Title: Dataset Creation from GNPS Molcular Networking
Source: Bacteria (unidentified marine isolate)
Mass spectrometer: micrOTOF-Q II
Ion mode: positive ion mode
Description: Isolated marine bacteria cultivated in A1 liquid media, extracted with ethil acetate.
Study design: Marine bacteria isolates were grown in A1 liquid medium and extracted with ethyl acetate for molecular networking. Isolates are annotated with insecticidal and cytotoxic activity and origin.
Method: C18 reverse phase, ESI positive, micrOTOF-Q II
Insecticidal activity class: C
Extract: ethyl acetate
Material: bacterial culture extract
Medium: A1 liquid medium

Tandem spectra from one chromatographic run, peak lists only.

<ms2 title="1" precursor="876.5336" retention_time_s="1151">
<ions>
  <ion mz="105.0740" intensity="1000"/>
  <ion mz="385.2251" intensity="897"/>
  <ion mz="407.2051" intensity="824"/>
  <ion mz="360.2152" intensity="765"/>
  <ion mz="607.3987" intensity="765"/>
  <ion mz="486.1652" intensity="750"/>
  <ion mz="324.0505" intensity="721"/>
  <ion mz="665.2689" intensity="706"/>
  <ion mz="861.5057" intensity="706"/>
  <ion mz="455.3081" intensity="691"/>
  <ion mz="451.1870" intensity="676"/>
  <ion mz="621.3022" intensity="662"/>
  <ion mz="303.0576" intensity="632"/>
  <ion mz="479.2778" intensity="632"/>
  <ion mz="718.3683" intensity="632"/>
  <ion mz="767.5999" intensity="603"/>
  <ion mz="299.2527" intensity="588"/>
  <ion mz="565.5151" intensity="588"/>
</ions>
</ms2>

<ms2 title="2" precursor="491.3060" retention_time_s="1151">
<ions>
  <ion mz="105.0684" intensity="1000"/>
  <ion mz="121.0605" intensity="182"/>
  <ion mz="106.0758" intensity="151"/>
  <ion mz="309.1964" intensity="133"/>
  <ion mz="472.2036" intensity="129"/>
  <ion mz="103.0541" intensity="122"/>
  <ion mz="280.1834" intensity="105"/>
  <ion mz="339.3054" intensity="104"/>
  <ion mz="320.2092" intensity="102"/>
  <ion mz="269.1577" intensity="95"/>
  <ion mz="102.0467" intensity="93"/>
  <ion mz="458.3362" intensity="93"/>
  <ion mz="481.7736" intensity="93"/>
  <ion mz="311.0943" intensity="91"/>
  <ion mz="300.2054" intensity="87"/>
  <ion mz="99.0565" intensity="84"/>
  <ion mz="474.2521" intensity="84"/>
  <ion mz="109.0171" intensity="82"/>
</ions>
</ms2>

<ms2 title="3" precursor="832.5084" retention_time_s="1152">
<ions>
  <ion mz="105.0706" intensity="1000"/>
  <ion mz="816.4817" intensity="435"/>
  <ion mz="815.4637" intensity="417"/>
  <ion mz="106.0753" intensity="295"/>
  <ion mz="373.1236" intensity="200"/>
  <ion mz="490.1812" intensity="200"/>
  <ion mz="95.0429" intensity="197"/>
  <ion mz="273.1058" intensity="189"/>
  <ion mz="331.9832" intensity="179"/>
  <ion mz="426.2418" intensity="179"/>
  <ion mz="266.1306" intensity="175"/>
  <ion mz="393.1637" intensity="175"/>
  <ion mz="359.1081" intensity="168"/>
  <ion mz="103.0405" intensity="165"/>
  <ion mz="318.1295" intensity="161"/>
  <ion mz="601.3358" intensity="158"/>
  <ion mz="483.3398" intensity="154"/>
  <ion mz="315.1822" intensity="151"/>
</ions>
</ms2>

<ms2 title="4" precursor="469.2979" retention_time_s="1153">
<ions>
  <ion mz="105.0668" intensity="1000"/>
  <ion mz="467.1646" intensity="294"/>
  <ion mz="103.0540" intensity="290"/>
  <ion mz="121.0643" intensity="237"/>
  <ion mz="106.0732" intensity="171"/>
  <ion mz="341.0926" intensity="158"/>
  <ion mz="439.1931" intensity="147"/>
  <ion mz="342.0338" intensity="139"/>
  <ion mz="270.1583" intensity="136"/>
  <ion mz="352.1455" intensity="134"/>
  <ion mz="267.1389" intensity="132"/>
  <ion mz="466.3428" intensity="128"/>
  <ion mz="453.3345" intensity="124"/>
  <ion mz="391.2159" intensity="122"/>
  <ion mz="266.1170" intensity="117"/>
  <ion mz="426.1258" intensity="117"/>
  <ion mz="313.2099" intensity="115"/>
  <ion mz="312.2050" intensity="113"/>
</ions>
</ms2>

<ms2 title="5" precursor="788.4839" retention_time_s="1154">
<ions>
  <ion mz="788.4809" intensity="1000"/>
  <ion mz="105.0681" intensity="614"/>
  <ion mz="772.4552" intensity="240"/>
  <ion mz="771.4624" intensity="149"/>
  <ion mz="269.1458" intensity="121"/>
  <ion mz="773.4708" intensity="78"/>
  <ion mz="447.2755" intensity="67"/>
  <ion mz="686.4503" intensity="47"/>
  <ion mz="636.1584" intensity="46"/>
  <ion mz="309.1970" intensity="44"/>
  <ion mz="359.1980" intensity="42"/>
  <ion mz="121.0621" intensity="41"/>
  <ion mz="268.0852" intensity="40"/>
  <ion mz="309.0891" intensity="40"/>
  <ion mz="355.1912" intensity="40"/>
  <ion mz="489.2863" intensity="39"/>
  <ion mz="295.1513" intensity="38"/>
  <ion mz="300.0880" intensity="38"/>
</ions>
</ms2>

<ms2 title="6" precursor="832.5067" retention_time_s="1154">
<ions>
  <ion mz="832.5100" intensity="1000"/>
  <ion mz="105.0710" intensity="992"/>
  <ion mz="816.4750" intensity="565"/>
  <ion mz="519.1832" intensity="482"/>
  <ion mz="817.4913" intensity="211"/>
  <ion mz="815.5179" intensity="182"/>
  <ion mz="486.3161" intensity="174"/>
  <ion mz="285.2480" intensity="167"/>
  <ion mz="453.2637" intensity="161"/>
  <ion mz="479.2203" intensity="156"/>
  <ion mz="269.1590" intensity="138"/>
  <ion mz="338.1734" intensity="138"/>
  <ion mz="442.1640" intensity="135"/>
  <ion mz="619.0538" intensity="135"/>
  <ion mz="662.3128" intensity="130"/>
  <ion mz="481.2146" intensity="128"/>
  <ion mz="343.0044" intensity="125"/>
  <ion mz="368.2604" intensity="125"/>
</ions>
</ms2>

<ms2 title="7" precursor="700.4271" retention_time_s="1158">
<ions>
  <ion mz="700.4302" intensity="1000"/>
  <ion mz="105.0689" intensity="509"/>
  <ion mz="683.4088" intensity="475"/>
  <ion mz="684.4111" intensity="452"/>
  <ion mz="409.2243" intensity="91"/>
  <ion mz="698.4842" intensity="84"/>
  <ion mz="269.1487" intensity="79"/>
  <ion mz="419.2302" intensity="69"/>
  <ion mz="415.2928" intensity="66"/>
  <ion mz="549.1653" intensity="66"/>
  <ion mz="519.1523" intensity="63"/>
  <ion mz="463.2684" intensity="62"/>
  <ion mz="364.1217" intensity="60"/>
  <ion mz="338.0849" intensity="57"/>
  <ion mz="387.3087" intensity="56"/>
  <ion mz="507.3691" intensity="56"/>
  <ion mz="509.4386" intensity="56"/>
  <ion mz="564.0919" intensity="56"/>
</ions>
</ms2>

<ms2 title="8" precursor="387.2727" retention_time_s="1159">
<ions>
  <ion mz="269.2404" intensity="1000"/>
  <ion mz="369.2681" intensity="757"/>
  <ion mz="273.0247" intensity="573"/>
  <ion mz="121.0598" intensity="514"/>
  <ion mz="130.0629" intensity="495"/>
  <ion mz="385.2619" intensity="495"/>
  <ion mz="105.0779" intensity="486"/>
  <ion mz="294.0051" intensity="486"/>
  <ion mz="312.2415" intensity="486"/>
  <ion mz="171.0964" intensity="466"/>
  <ion mz="270.2623" intensity="456"/>
  <ion mz="317.1252" intensity="447"/>
  <ion mz="116.0464" intensity="437"/>
  <ion mz="127.0336" intensity="427"/>
  <ion mz="253.1414" intensity="427"/>
  <ion mz="325.2763" intensity="427"/>
  <ion mz="339.2296" intensity="427"/>
  <ion mz="368.1922" intensity="427"/>
</ions>
</ms2>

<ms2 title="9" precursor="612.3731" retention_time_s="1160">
<ions>
  <ion mz="105.0675" intensity="1000"/>
  <ion mz="595.3532" intensity="644"/>
  <ion mz="612.3667" intensity="398"/>
  <ion mz="491.2872" intensity="260"/>
  <ion mz="596.3628" intensity="236"/>
  <ion mz="599.4424" intensity="193"/>
  <ion mz="352.0879" intensity="188"/>
  <ion mz="371.3094" intensity="188"/>
  <ion mz="313.1907" intensity="184"/>
  <ion mz="279.2697" intensity="155"/>
  <ion mz="610.4080" intensity="140"/>
  <ion mz="463.2723" intensity="138"/>
  <ion mz="129.0735" intensity="134"/>
  <ion mz="287.1415" intensity="134"/>
  <ion mz="329.1208" intensity="115"/>
  <ion mz="403.1957" intensity="115"/>
  <ion mz="270.0294" intensity="113"/>
  <ion mz="270.1149" intensity="111"/>
</ions>
</ms2>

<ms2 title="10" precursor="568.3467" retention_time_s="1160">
<ions>
  <ion mz="373.2571" intensity="1000"/>
  <ion mz="355.2486" intensity="383"/>
  <ion mz="105.0678" intensity="145"/>
  <ion mz="374.2674" intensity="143"/>
  <ion mz="551.3241" intensity="129"/>
  <ion mz="269.1580" intensity="83"/>
  <ion mz="356.2435" intensity="60"/>
  <ion mz="97.0260" intensity="55"/>
  <ion mz="121.0642" intensity="55"/>
  <ion mz="268.0669" intensity="50"/>
  <ion mz="568.3489" intensity="48"/>
  <ion mz="447.2416" intensity="39"/>
  <ion mz="357.1808" intensity="37"/>
  <ion mz="552.3151" intensity="37"/>
  <ion mz="313.1905" intensity="35"/>
  <ion mz="130.0612" intensity="32"/>
  <ion mz="147.0832" intensity="32"/>
  <ion mz="270.1508" intensity="32"/>
</ions>
</ms2>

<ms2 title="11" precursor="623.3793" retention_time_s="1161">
<ions>
  <ion mz="621.4183" intensity="1000"/>
  <ion mz="105.0666" intensity="697"/>
  <ion mz="292.2141" intensity="625"/>
  <ion mz="581.3168" intensity="552"/>
  <ion mz="593.3024" intensity="457"/>
  <ion mz="121.0652" intensity="430"/>
  <ion mz="592.2991" intensity="398"/>
  <ion mz="269.1452" intensity="375"/>
  <ion mz="299.0918" intensity="348"/>
  <ion mz="393.3087" intensity="344"/>
  <ion mz="299.2654" intensity="321"/>
  <ion mz="315.1765" intensity="312"/>
  <ion mz="445.2459" intensity="308"/>
  <ion mz="321.1060" intensity="303"/>
  <ion mz="563.3423" intensity="285"/>
  <ion mz="415.2502" intensity="276"/>
  <ion mz="491.2526" intensity="276"/>
  <ion mz="288.0677" intensity="267"/>
</ions>
</ms2>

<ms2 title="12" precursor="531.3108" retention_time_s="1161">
<ions>
  <ion mz="339.2867" intensity="1000"/>
  <ion mz="98.9791" intensity="470"/>
  <ion mz="340.2873" intensity="284"/>
  <ion mz="528.3502" intensity="258"/>
  <ion mz="105.0634" intensity="222"/>
  <ion mz="513.2935" intensity="181"/>
  <ion mz="441.2194" intensity="171"/>
  <ion mz="97.0257" intensity="165"/>
  <ion mz="322.1517" intensity="165"/>
  <ion mz="529.2323" intensity="150"/>
  <ion mz="300.1883" intensity="147"/>
  <ion mz="357.1597" intensity="147"/>
  <ion mz="317.0569" intensity="142"/>
  <ion mz="529.3315" intensity="137"/>
  <ion mz="373.2879" intensity="134"/>
  <ion mz="451.2808" intensity="134"/>
  <ion mz="304.1800" intensity="129"/>
  <ion mz="418.2004" intensity="129"/>
</ions>
</ms2>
